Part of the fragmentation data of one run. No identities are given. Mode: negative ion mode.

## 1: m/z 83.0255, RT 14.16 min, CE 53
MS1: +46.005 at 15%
83.0256:100

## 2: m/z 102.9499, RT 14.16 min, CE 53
57.0344:46 59.0137:100 61.0122:20 73.0296:56

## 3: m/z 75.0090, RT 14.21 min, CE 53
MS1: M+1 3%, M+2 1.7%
50.7836:7 52.7121:7 55.5799:8 61.5071:9 75.0090:100

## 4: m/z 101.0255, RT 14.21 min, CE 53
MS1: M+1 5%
55.2557:50 59.0136:92 73.0297:100 101.0247:51

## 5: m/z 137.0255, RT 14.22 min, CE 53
71.3302:23 71.9237:18 78.8205:19 93.0355:100

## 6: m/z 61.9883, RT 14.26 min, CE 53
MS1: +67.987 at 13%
61.9883:100

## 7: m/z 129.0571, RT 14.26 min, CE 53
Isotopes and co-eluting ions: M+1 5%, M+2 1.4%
53.2501:19 71.4706:21 74.9940:75 77.7934:23 85.0667:41 90.3660:22 102.9898:100

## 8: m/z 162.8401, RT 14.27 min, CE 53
77.1112:54 88.0861:60 89.1036:55 91.9751:100 102.1042:52 113.9178:59 129.1190:50 162.8407:96

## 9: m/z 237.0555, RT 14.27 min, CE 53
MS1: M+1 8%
50.0751:67 71.9337:80 85.0987:78 127.0527:97 171.1420:100

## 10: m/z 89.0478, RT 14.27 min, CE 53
71.0139:100 72.9934:14 87.0095:55

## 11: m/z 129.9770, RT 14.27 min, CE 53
61.9883:100 91.9736:66 110.1014:59 120.8527:59

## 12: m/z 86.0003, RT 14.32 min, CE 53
50.2026:23 65.9666:25 86.0001:100

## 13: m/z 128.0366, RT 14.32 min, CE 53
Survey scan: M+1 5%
68.0640:32 78.0597:31 91.9755:40 117.9145:30 128.0366:100

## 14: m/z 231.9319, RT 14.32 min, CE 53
54.1564:68 54.2911:63 59.1983:85 65.8819:100 96.6802:82 97.1011:89 115.7586:76 132.4186:89 225.7986:86

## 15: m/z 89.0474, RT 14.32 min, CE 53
71.0138:100 87.0092:72

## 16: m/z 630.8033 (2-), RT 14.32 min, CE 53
109.7115:57 122.3725:68 218.8361:74 226.3441:70 284.3756:68 342.6308:70 377.5551:79 401.7487:61 461.7661:100 491.8755:70 521.1403:64 562.0720:79

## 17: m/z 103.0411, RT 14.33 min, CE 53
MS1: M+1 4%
51.0525:72 63.6120:80 64.6082:100 72.4566:94

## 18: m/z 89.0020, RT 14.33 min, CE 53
71.0139:100 87.0094:66

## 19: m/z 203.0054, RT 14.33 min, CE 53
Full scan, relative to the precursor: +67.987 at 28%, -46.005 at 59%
50.4956:43 51.3091:41 61.4894:58 129.0060:100 157.0000:85

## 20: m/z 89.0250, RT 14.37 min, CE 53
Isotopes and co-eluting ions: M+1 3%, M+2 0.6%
71.0139:4 87.0094:2 89.0251:100

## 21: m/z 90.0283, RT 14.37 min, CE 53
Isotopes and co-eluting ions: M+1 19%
56.8552:3 58.8739:3 61.4500:3 78.7856:3 90.0285:100

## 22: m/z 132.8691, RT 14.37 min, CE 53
53.2219:8 57.3595:7 61.9575:8 124.7707:9 132.8690:100

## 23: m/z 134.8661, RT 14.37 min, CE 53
75.0090:21 89.0250:12 114.8995:8 127.1393:8 134.8666:100

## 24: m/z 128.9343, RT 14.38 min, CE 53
73.7569:91 79.7433:81 81.9459:100 91.9776:92 120.4578:93

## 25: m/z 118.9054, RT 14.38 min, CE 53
50.3084:82 50.4939:69 51.5937:59 55.3287:77 71.3095:74 85.9777:84 91.1415:77 91.9768:100

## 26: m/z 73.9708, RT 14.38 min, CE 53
50.6483:88 51.5889:100

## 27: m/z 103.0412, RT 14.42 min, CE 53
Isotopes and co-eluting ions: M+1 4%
52.9631:18 57.0343:73 59.0137:93 73.0297:46 103.0409:100

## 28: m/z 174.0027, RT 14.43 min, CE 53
57.8984:3 61.9883:100 89.0255:5 89.9727:3

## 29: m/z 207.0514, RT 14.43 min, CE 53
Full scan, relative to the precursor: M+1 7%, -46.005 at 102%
58.9103:80 65.0924:81 91.9954:100 103.8828:97

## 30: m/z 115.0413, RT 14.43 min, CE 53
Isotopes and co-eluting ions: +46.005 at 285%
56.7405:57 62.3543:47 91.9741:100

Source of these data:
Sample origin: Rattus norvegicus
Mass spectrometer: Thermo Q Exactive Orbitrap
Study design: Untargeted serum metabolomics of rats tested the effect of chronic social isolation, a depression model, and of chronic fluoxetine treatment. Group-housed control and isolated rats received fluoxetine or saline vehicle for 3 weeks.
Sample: health: chronic social isolation (depression model); time: 3 weeks treatment; material: serum; treatment: fluoxetine; dose: 15 mg/kg/day
Dataset: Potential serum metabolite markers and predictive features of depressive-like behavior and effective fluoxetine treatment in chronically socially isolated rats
